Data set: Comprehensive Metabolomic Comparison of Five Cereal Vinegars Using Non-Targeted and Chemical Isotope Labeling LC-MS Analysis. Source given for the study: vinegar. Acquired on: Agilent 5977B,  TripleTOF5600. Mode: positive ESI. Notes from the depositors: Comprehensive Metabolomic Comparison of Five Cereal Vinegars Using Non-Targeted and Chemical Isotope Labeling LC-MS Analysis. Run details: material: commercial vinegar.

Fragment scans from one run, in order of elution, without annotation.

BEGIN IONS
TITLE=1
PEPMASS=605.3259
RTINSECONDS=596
70.068 16
72.084 6
136.077 14
215.139 97
221.089 15
228.120 8
240.100 11
275.141 8
286.175 39
302.148 7
320.152 36
363.201 7
391.189 38
605.320 100
END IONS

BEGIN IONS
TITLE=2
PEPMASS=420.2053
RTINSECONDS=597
86.095 24
142.118 23
150.094 23
168.108 33
187.146 100
201.121 36
235.103 29
292.115 98
363.137 61
379.099 37
379.147 25
381.156 68
384.135 75
391.130 25
END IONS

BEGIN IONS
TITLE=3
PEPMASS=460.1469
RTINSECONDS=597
143.085 31
145.028 41
171.070 31
177.054 100
187.138 25
198.086 47
216.095 32
245.177 27
283.177 25
284.098 46
311.159 52
311.180 35
329.176 39
363.160 39
END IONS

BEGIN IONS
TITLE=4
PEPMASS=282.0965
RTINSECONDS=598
65.041 29
69.000 4
70.068 8
72.083 15
83.050 4
93.036 5
97.025 6
97.034 4
118.073 4
118.083 8
120.082 5
121.029 23
164.034 12
165.015 100
END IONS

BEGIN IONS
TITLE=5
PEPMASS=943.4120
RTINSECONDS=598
244.129 8
337.150 15
465.198 11
466.198 10
534.223 8
535.212 12
552.247 7
653.312 8
681.302 40
682.282 15
699.303 17
700.279 6
700.302 6
943.418 100
END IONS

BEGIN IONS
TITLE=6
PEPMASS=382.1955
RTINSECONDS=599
72.080 4
152.032 5
170.045 13
170.058 4
188.119 2
193.087 3
213.032 2
237.120 4
237.135 3
253.111 2
265.118 7
283.125 65
338.170 2
382.190 100
END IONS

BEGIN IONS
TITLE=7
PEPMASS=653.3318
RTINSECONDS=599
147.076 23
228.112 12
234.082 19
244.128 100
245.127 61
338.207 43
381.149 48
381.195 13
409.147 18
427.154 30
467.186 14
467.214 10
524.214 78
607.258 18
END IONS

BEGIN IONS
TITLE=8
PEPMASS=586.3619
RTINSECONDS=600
70.067 5
120.070 5
127.086 5
155.081 30
156.083 11
173.130 5
268.165 23
269.168 24
272.153 5
370.216 10
387.226 44
388.226 100
467.301 13
586.369 23
END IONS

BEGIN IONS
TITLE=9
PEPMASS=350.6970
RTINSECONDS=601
70.067 53
72.084 58
74.062 25
86.099 16
127.087 24
134.046 28
155.081 100
171.149 45
199.138 12
217.116 14
240.164 11
240.174 12
254.151 17
268.162 46
END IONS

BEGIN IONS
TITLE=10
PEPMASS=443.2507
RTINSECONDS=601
70.067 27
72.080 5
86.098 8
130.086 5
144.100 22
152.113 5
155.084 5
187.106 5
189.123 15
215.127 15
215.146 11
229.151 100
328.204 8
330.204 6
END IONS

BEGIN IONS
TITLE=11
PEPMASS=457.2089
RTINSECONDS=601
70.068 47
116.072 30
158.094 40
185.110 25
196.074 31
209.090 37
213.122 100
217.137 18
237.091 62
245.118 23
255.100 69
265.086 45
283.092 87
457.211 66
END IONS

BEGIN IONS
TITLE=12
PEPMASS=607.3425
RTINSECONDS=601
245.116 3
336.189 1
347.197 2
347.215 2
392.220 1
393.213 15
460.287 20
488.281 3
506.289 23
545.322 2
545.349 11
563.294 3
589.318 3
607.337 100
END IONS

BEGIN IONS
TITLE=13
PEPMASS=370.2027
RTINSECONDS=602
97.028 50
126.096 19
133.052 29
153.045 21
154.085 100
198.083 18
211.061 31
211.097 25
213.094 25
267.166 63
283.070 43
289.154 29
329.088 54
352.222 64
END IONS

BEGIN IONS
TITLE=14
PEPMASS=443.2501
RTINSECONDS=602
70.067 21
86.097 7
98.096 2
142.121 2
144.102 17
169.133 2
187.104 3
187.145 7
215.131 4
229.119 4
229.154 100
300.158 3
328.202 3
425.262 3
END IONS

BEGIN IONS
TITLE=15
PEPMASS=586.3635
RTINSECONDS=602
70.067 8
86.098 6
155.080 16
156.085 11
217.136 6
245.118 5
268.165 15
269.164 18
342.185 11
370.203 7
387.223 48
388.226 100
467.304 6
586.365 8
END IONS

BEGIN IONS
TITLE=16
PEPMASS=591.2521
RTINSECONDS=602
70.067 44
147.075 39
181.097 34
226.118 49
244.130 86
245.114 100
246.109 34
257.128 34
337.156 50
373.186 26
455.231 34
465.202 57
473.226 33
583.287 29
END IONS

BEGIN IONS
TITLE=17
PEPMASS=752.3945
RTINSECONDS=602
152.079 15
180.079 13
213.119 20
281.116 10
362.169 25
376.190 14
394.219 11
437.228 15
463.219 19
463.236 15
562.304 100
580.303 11
580.322 34
619.235 12
END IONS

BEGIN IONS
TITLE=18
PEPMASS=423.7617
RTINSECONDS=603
70.067 100
86.100 14
151.129 11
169.107 34
183.151 18
195.121 18
217.093 13
229.144 13
237.132 20
318.681 23
343.105 32
366.098 33
367.209 38
367.225 13
END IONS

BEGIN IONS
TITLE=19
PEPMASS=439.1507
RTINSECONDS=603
213.111 4
261.105 6
275.113 9
290.068 21
320.080 4
330.103 4
331.104 6
347.104 4
348.110 11
349.114 8
377.110 11
395.122 45
421.197 4
439.149 100
END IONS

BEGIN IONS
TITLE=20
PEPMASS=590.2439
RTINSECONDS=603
70.068 14
120.082 9
171.072 3
199.107 4
213.125 4
227.108 6
231.102 4
245.113 100
346.142 3
374.169 2
392.190 6
443.190 7
545.291 3
572.214 6
END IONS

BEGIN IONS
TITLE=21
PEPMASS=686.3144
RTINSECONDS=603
158.095 5
185.105 5
201.125 5
245.113 13
341.161 7
346.149 6
346.172 3
442.205 16
442.265 4
494.193 4
511.238 6
668.222 7
668.323 9
686.309 100
END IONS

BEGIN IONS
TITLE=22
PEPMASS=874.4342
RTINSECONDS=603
242.113 4
355.144 4
456.204 3
527.251 3
545.246 7
646.310 3
660.286 6
660.311 11
688.331 4
741.345 3
741.366 5
759.364 22
857.410 3
874.426 100
END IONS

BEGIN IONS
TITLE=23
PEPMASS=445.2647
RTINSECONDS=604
72.083 55
86.098 59
141.102 37
158.098 100
168.084 35
185.108 48
187.106 88
196.076 53
231.168 74
231.181 30
283.131 30
312.167 90
341.006 78
427.230 28
END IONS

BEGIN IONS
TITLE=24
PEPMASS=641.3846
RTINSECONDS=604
86.098 15
116.070 3
132.105 6
143.115 5
171.111 15
189.120 13
242.097 3
302.208 100
340.192 4
362.189 3
376.175 3
481.230 5
609.690 4
641.378 12
END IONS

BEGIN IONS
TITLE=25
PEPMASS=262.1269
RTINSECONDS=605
70.066 79
71.072 46
77.037 30
91.057 40
92.057 91
98.060 16
119.049 70
120.056 68
136.075 100
137.080 94
153.060 50
154.068 16
155.073 54
217.142 16
END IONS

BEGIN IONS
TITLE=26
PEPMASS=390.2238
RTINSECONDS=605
72.046 11
86.098 41
118.050 30
120.071 3
132.100 3
145.058 8
185.135 5
213.111 3
231.134 100
231.165 3
259.128 16
344.204 3
354.160 3
357.081 3
END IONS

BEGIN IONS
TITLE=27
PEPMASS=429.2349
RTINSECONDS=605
72.083 48
74.062 32
128.109 35
173.127 74
181.066 29
187.143 54
197.126 39
201.118 56
215.140 63
284.159 100
330.161 100
330.180 53
357.265 52
411.233 31
END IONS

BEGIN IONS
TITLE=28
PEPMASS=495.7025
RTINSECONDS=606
70.069 30
287.099 16
296.119 55
310.113 34
319.111 23
360.139 37
360.161 18
383.147 19
408.660 26
431.683 20
473.176 31
473.195 42
487.195 60
495.699 100
END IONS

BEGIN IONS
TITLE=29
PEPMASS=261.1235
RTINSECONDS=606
70.067 100
77.041 15
91.056 69
98.062 11
107.051 12
119.048 53
136.075 100
137.069 12
153.067 15
154.073 35
188.108 9
220.031 9
233.131 13
261.121 92
END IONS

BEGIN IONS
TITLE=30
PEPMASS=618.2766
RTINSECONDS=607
70.067 12
166.086 11
181.098 6
199.105 19
227.100 22
263.137 29
279.172 9
356.141 45
374.178 7
392.183 9
453.208 5
574.203 5
609.735 14
618.270 100
END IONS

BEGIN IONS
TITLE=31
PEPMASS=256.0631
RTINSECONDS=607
56.944 14
70.066 11
70.961 21
82.961 22
122.991 11
125.007 11
126.985 19
141.005 11
151.018 37
153.038 15
155.019 12
195.009 10
197.025 100
215.039 11
END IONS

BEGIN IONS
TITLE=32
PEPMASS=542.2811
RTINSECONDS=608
175.114 36
181.100 26
185.088 24
187.147 25
203.102 36
209.089 60
233.148 32
233.156 39
292.139 38
298.186 36
337.153 27
393.164 38
411.176 100
506.272 40
END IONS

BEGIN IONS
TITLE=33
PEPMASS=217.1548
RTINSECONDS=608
69.072 16
73.067 6
75.055 5
83.050 6
86.098 100
91.053 2
111.044 4
143.118 38
155.079 6
160.131 9
173.079 6
END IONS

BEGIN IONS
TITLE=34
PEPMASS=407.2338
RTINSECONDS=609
91.053 39
182.118 41
210.084 55
216.116 36
227.114 36
245.126 100
255.105 38
310.172 77
323.199 77
343.159 65
353.140 32
389.167 69
389.182 31
389.228 40
END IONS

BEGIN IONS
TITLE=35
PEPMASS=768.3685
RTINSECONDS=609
191.079 31
208.097 26
209.090 32
213.125 22
226.119 24
244.129 100
245.118 22
257.122 42
337.157 59
338.164 22
355.166 66
362.177 29
465.209 59
583.272 32
END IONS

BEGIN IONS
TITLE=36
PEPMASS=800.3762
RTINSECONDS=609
129.063 7
212.105 16
286.134 6
311.159 6
339.182 20
525.235 11
561.295 26
651.261 25
669.287 22
685.326 9
719.321 10
764.353 10
782.381 54
800.373 100
END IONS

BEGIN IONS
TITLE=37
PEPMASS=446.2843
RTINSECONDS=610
86.098 30
107.049 5
127.093 5
132.102 7
143.118 89
154.059 6
160.136 8
171.115 35
217.157 100
231.111 5
232.178 9
325.990 11
342.025 9
382.179 9
END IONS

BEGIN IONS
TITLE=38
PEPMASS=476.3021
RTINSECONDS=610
70.068 4
86.099 16
99.046 19
132.104 26
184.135 17
191.088 3
212.128 15
230.139 100
263.126 6
263.145 12
274.142 3
391.212 2
458.232 3
459.273 4
END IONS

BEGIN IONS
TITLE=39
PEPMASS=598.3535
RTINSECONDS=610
147.079 25
207.081 13
242.140 25
243.121 15
244.129 100
297.060 12
308.156 12
357.224 22
508.192 16
570.307 22
580.182 22
580.251 17
594.307 23
598.357 29
END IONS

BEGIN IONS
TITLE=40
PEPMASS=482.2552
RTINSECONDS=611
139.037 10
213.122 10
252.121 70
253.123 100
277.101 2
END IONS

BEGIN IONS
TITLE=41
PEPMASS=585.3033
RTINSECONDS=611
70.067 21
130.087 9
198.127 17
217.136 13
226.119 96
227.108 9
245.134 14
324.162 10
341.176 100
356.113 20
470.228 12
470.246 32
567.237 9
567.277 9
END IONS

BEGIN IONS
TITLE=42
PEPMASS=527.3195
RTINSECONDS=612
70.067 11
72.083 10
169.096 11
186.122 10
197.092 12
214.120 46
215.139 100
298.179 6
313.176 5
313.191 14
314.215 6
455.142 4
491.170 6
509.314 4
END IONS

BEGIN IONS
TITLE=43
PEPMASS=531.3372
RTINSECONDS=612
86.099 19
132.104 11
139.035 9
143.119 100
171.114 77
230.129 9
252.117 11
253.119 28
285.174 17
302.191 13
302.206 65
467.219 6
481.129 10
487.173 13
END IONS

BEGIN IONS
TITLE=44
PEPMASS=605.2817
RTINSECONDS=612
70.068 25
147.076 30
209.092 26
240.099 31
244.128 100
245.114 69
337.155 62
354.190 24
452.206 32
453.177 22
576.241 68
593.252 64
593.294 22
594.256 45
END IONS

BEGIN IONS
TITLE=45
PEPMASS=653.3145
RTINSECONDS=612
226.118 20
244.129 74
299.046 54
337.153 63
354.165 26
372.199 28
401.128 52
427.104 63
445.109 100
465.213 44
597.320 20
598.303 24
609.193 24
635.194 20
END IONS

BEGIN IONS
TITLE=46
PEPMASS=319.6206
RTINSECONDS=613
70.067 100
84.046 57
121.992 49
140.002 34
154.013 30
159.013 34
219.046 66
220.046 35
232.084 85
241.092 88
255.086 45
283.081 35
297.108 88
301.068 32
END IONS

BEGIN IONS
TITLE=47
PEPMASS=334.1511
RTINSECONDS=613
112.114 18
149.067 15
159.063 16
160.032 21
173.124 17
180.071 17
196.055 29
196.094 18
209.068 24
227.083 19
242.113 20
252.113 100
298.121 65
316.184 15
END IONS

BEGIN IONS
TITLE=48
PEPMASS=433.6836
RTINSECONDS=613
70.068 21
84.045 15
219.045 16
232.087 17
241.100 15
246.063 12
249.063 12
255.092 23
301.081 11
319.105 16
319.121 100
366.113 18
385.139 19
385.166 33
END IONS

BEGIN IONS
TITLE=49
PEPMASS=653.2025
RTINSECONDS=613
244.132 21
252.040 17
299.040 18
299.055 22
324.085 15
337.147 18
354.171 14
373.139 17
401.125 47
427.111 36
445.117 55
551.169 12
609.194 25
653.207 100
END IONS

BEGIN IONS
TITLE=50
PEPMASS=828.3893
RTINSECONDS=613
147.077 5
226.116 12
227.106 4
244.130 52
342.150 4
373.196 4
391.200 3
452.210 5
469.236 36
474.229 3
585.267 22
599.276 8
599.303 8
828.387 100
END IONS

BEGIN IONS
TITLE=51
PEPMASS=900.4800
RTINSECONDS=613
244.129 42
246.125 2
262.153 2
309.095 2
356.162 5
391.174 3
391.199 34
393.204 3
599.277 100
600.276 2
END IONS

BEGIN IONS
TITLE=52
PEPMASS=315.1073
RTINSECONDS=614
91.056 14
136.055 11
137.058 20
151.076 50
165.054 15
165.087 11
167.068 25
179.068 100
182.078 12
197.079 14
207.061 11
209.078 12
225.076 66
251.086 20
END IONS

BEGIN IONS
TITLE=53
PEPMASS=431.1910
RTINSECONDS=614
70.067 26
84.042 3
116.073 2
120.080 20
130.046 2
173.091 100
186.094 8
187.100 3
213.124 2
231.113 15
247.131 3
315.150 3
385.150 9
413.314 8
END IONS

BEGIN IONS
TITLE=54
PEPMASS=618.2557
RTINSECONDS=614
147.075 8
236.073 5
238.087 22
244.129 37
283.076 8
293.092 5
314.120 8
368.121 6
385.156 100
391.199 13
593.234 11
599.285 11
601.281 6
618.251 61
END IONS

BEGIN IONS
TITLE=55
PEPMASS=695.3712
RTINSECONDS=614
70.068 5
86.097 3
130.050 4
147.077 9
226.120 3
227.112 5
240.098 13
244.129 100
353.180 22
452.254 7
471.220 6
576.254 5
580.364 6
695.374 16
END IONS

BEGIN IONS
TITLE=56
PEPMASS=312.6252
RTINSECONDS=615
70.068 36
84.048 35
91.056 23
120.082 100
126.011 16
151.036 50
163.043 25
169.031 25
205.049 14
209.096 14
250.079 23
251.059 30
281.100 16
288.092 41
END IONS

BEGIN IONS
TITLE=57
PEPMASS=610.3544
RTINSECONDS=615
147.070 22
221.091 47
229.155 55
244.119 26
252.116 35
281.052 30
286.173 28
355.069 90
355.089 28
370.195 40
383.227 100
413.190 43
513.284 19
577.258 25
END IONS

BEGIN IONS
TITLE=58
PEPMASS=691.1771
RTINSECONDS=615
294.130 22
299.063 30
301.160 30
384.087 34
427.103 54
427.123 36
428.094 27
445.138 92
599.280 64
637.329 44
653.188 100
653.214 78
653.237 22
655.207 45
END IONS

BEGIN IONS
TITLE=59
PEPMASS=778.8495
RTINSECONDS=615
226.110 17
244.126 67
244.140 27
418.125 12
479.715 100
479.742 75
573.265 14
599.304 70
778.841 64
END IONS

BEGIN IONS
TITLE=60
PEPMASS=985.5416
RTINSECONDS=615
226.122 11
240.104 4
244.128 37
391.198 25
470.214 4
598.286 7
599.284 100
600.314 5
601.247 5
601.302 10
621.260 6
741.307 13
741.349 9
985.530 27
END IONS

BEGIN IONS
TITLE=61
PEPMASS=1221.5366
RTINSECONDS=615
494.212 2
577.249 2
621.263 66
622.266 100
623.268 70
1221.541 59
END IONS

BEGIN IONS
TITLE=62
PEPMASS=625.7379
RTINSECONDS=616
244.129 100
299.038 19
299.058 14
391.187 34
391.205 22
401.127 18
427.090 36
507.133 16
550.169 68
599.273 29
599.298 38
600.293 18
608.168 18
608.214 98
END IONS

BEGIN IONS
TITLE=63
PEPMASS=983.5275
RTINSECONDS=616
227.096 2
244.128 24
385.256 2
391.199 18
599.283 100
600.301 7
621.244 3
621.274 2
622.288 2
965.377 3
END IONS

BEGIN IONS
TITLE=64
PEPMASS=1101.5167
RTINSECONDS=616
227.106 2
244.126 34
245.129 4
263.129 4
391.192 29
392.201 12
447.113 8
599.275 72
599.298 12
599.315 19
600.283 100
621.253 43
621.287 7
857.391 10
END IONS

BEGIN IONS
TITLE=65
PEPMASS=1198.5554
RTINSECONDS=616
244.131 26
245.132 11
391.196 26
392.192 11
392.208 3
425.220 5
599.274 82
600.288 100
600.325 8
END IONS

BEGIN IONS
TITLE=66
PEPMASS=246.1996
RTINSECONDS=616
55.057 31
56.060 20
57.060 6
58.067 6
70.066 4
72.083 100
73.085 65
144.051 3
146.119 22
147.120 41
159.015 3
172.148 2
200.080 3
228.124 3
END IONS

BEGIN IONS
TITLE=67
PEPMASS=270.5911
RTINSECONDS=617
56.967 5
77.037 14
93.075 7
103.053 18
120.081 34
121.991 11
138.055 54
151.012 12
151.024 9
152.065 6
210.046 9
224.139 11
252.122 100
253.136 20
END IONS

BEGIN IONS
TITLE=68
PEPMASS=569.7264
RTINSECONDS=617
70.067 17
238.084 23
244.128 17
263.138 83
278.048 9
283.072 12
293.095 11
368.134 17
384.123 11
385.152 100
411.129 11
540.155 20
540.183 64
569.730 88
END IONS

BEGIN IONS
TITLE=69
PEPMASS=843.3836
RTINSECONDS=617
147.076 3
217.134 2
226.116 3
227.104 2
244.129 26
245.112 9
355.161 6
391.194 18
489.236 7
502.228 2
581.271 3
582.258 2
599.277 77
843.384 100
END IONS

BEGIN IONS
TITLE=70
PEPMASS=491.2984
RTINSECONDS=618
70.066 44
147.078 19
183.159 32
197.125 49
244.130 20
245.179 54
254.012 20
255.158 45
300.092 16
340.123 35
392.220 100
404.156 19
418.143 19
463.161 20
END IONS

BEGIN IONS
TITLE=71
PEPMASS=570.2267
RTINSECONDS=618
70.068 40
181.053 18
209.089 20
221.131 20
244.125 21
245.131 21
263.109 29
263.143 92
264.149 22
381.112 35
385.146 89
385.163 53
540.184 42
541.177 100
END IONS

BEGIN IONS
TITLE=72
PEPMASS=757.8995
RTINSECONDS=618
86.092 11
221.089 7
244.125 8
619.831 4
757.901 100
END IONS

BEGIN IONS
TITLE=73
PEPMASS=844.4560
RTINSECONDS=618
120.083 5
227.102 10
244.129 67
245.129 25
264.119 8
391.198 11
391.219 5
392.175 11
392.200 16
451.264 5
599.288 37
600.278 100
624.261 11
827.378 6
END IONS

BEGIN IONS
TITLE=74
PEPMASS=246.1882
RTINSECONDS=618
55.057 22
56.060 12
57.060 4
58.061 3
72.083 100
73.086 41
119.082 3
145.102 3
146.114 10
147.122 21
159.016 4
172.154 4
200.081 3
228.126 2
END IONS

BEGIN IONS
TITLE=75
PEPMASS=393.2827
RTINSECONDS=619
143.076 79
144.083 71
156.082 44
160.082 39
168.074 40
170.058 57
182.089 41
184.071 59
188.067 60
196.074 55
197.087 46
247.110 100
330.101 48
347.121 57
END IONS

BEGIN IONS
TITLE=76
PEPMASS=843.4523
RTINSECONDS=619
147.073 10
226.124 12
227.111 16
244.127 62
245.106 9
245.124 8
263.137 50
342.242 10
355.151 17
391.189 24
489.232 22
502.228 24
599.274 100
599.306 26
END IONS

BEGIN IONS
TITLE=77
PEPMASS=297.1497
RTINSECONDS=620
73.050 17
131.052 7
174.000 8
178.996 12
191.002 19
192.975 10
205.010 8
207.028 34
209.106 12
220.959 8
248.988 99
265.020 78
281.052 100
297.147 15
END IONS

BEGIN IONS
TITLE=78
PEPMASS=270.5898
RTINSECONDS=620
70.064 9
70.072 9
77.040 9
84.043 10
103.057 15
120.083 53
138.055 53
151.014 24
155.112 8
196.057 8
210.047 9
234.051 12
247.043 12
252.122 100
END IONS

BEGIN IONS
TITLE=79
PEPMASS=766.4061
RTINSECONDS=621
86.097 7
147.077 11
227.102 5
242.151 8
244.128 100
282.150 4
354.173 8
367.235 25
372.184 6
395.226 28
412.247 5
523.282 45
749.366 5
766.404 76
END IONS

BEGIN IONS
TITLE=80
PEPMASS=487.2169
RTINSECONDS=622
70.067 31
84.049 4
136.075 4
181.095 16
181.103 9
182.080 13
209.085 8
209.099 10
243.145 3
260.135 4
261.116 10
279.134 100
467.216 13
487.210 4
END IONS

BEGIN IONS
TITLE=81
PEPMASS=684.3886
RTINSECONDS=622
187.108 56
215.105 36
221.086 12
258.142 20
286.137 26
328.182 56
357.195 22
385.218 14
399.222 27
427.249 74
429.089 30
470.302 13
498.295 100
684.390 31
END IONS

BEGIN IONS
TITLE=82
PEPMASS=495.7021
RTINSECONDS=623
70.067 9
209.093 5
247.042 5
347.096 6
360.148 10
367.152 7
400.172 5
422.670 13
423.158 7
431.671 48
464.677 15
473.190 60
487.189 44
495.701 100
END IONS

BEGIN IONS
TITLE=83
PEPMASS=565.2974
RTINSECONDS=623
229.158 68
295.063 27
326.208 100
337.073 21
349.070 43
363.082 25
391.076 50
409.087 33
427.087 27
433.086 35
481.096 24
511.123 31
529.140 41
565.289 57
END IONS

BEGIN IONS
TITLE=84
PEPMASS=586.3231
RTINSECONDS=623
116.069 7
201.131 11
202.121 14
213.125 35
226.114 13
229.120 18
230.109 7
245.114 19
261.126 9
343.210 11
356.187 7
374.214 8
471.252 6
586.319 100
END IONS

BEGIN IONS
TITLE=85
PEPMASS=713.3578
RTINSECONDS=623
217.124 4
226.118 13
244.135 4
354.174 21
360.195 3
439.193 5
470.237 4
471.224 4
488.246 8
570.298 4
598.293 5
598.314 7
696.359 8
713.357 100
END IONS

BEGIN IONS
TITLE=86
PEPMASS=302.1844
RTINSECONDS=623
70.067 100
86.098 41
112.088 13
138.064 12
157.111 13
157.134 22
185.106 13
194.116 22
195.110 27
237.134 11
253.165 57
254.169 15
263.135 42
270.201 19
END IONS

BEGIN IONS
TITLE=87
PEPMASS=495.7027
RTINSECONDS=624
70.068 9
300.112 8
360.143 18
375.104 11
408.668 7
422.675 8
423.153 7
431.670 32
463.172 9
464.186 8
464.675 18
473.190 71
487.190 43
495.698 100
END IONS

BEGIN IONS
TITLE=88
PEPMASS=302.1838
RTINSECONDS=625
70.067 100
86.096 41
112.085 20
138.062 12
157.136 30
192.111 12
194.117 21
211.140 14
253.165 60
254.159 13
255.146 10
263.137 43
270.196 11
302.181 14
END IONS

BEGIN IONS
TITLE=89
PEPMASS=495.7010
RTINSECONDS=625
70.067 10
300.113 11
301.086 8
360.147 15
422.175 7
422.667 9
423.160 9
431.666 30
463.168 10
464.663 7
464.683 7
473.189 73
487.189 33
495.703 100
END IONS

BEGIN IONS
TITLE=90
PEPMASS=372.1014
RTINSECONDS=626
73.050 47
166.071 24
249.982 23
251.968 38
265.026 17
266.021 27
266.985 22
267.002 74
267.990 31
268.006 34
282.055 68
286.013 21
354.157 20
356.065 100
END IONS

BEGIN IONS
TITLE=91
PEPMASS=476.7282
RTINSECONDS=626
70.066 40
84.046 15
130.048 18
147.077 24
181.097 30
191.079 15
207.099 16
209.093 28
217.130 13
227.102 20
244.129 100
337.150 70
354.181 20
465.207 27
END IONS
